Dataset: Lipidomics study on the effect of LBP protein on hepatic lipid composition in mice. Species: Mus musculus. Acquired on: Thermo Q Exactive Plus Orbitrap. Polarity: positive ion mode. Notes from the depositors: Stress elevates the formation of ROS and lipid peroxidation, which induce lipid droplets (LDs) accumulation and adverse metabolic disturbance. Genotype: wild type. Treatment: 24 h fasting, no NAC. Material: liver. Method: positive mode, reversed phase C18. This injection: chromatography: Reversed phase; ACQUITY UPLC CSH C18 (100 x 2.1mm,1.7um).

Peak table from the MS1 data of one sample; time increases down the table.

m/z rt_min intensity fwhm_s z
608.4643 6.91 9.2e6 9 1
842.5881 6.91 3.8e6 9 1
864.5724 6.91 3.1e6 9 1
826.5928 6.91 3.0e6 7 1
762.5267 6.91 2.4e6 11 1
653.4743 6.91 1.6e6 8 1
573.4863 6.91 1.5e6 12 1
848.5790 6.91 1.5e6 16 1
630.4465 6.91 1.1e6 8 1
650.5348 6.94 9.7e5 17 1
900.5491 6.96 5.0e6 7 1
776.5181 6.98 1.1e7 9 1
786.5046 6.98 8.4e6 8 1
728.5213 6.98 7.0e6 8 1
802.5938 6.98 3.0e6 7 1
812.5427 6.98 2.4e6 8 1
816.5513 6.98 2.1e6 8 1
792.4918 6.98 1.3e6 8 -
807.5615 7.00 3.6e6 7 -
796.5100 7.00 1.9e6 7 -
716.5197 7.00 1.3e6 8 1
201.1347 7.00 1.1e6 8 2
826.5335 7.02 1.3e7 8 1
429.3717 7.02 2.3e6 8 1
790.5351 7.02 1.8e6 8 -
842.5083 7.02 1.6e6 8 -
780.5128 7.02 1.3e6 5 1
556.5284 7.07 1.3e7 7 1
840.5717 7.07 3.6e6 15 1
800.5163 7.09 9.1e6 7 1
794.5294 7.09 7.3e6 6 1
541.5653 7.09 2.6e6 7 1
797.5310 7.09 2.3e6 9 1
736.4896 7.09 1.6e6 10 1
697.5255 7.09 1.1e6 7 -
675.5426 7.12 8.9e6 8 1
814.5568 7.12 8.0e6 8 1
361.2724 7.12 2.3e6 8 1
590.4799 7.12 1.7e6 7 1
771.5161 7.16 1.2e7 6 -
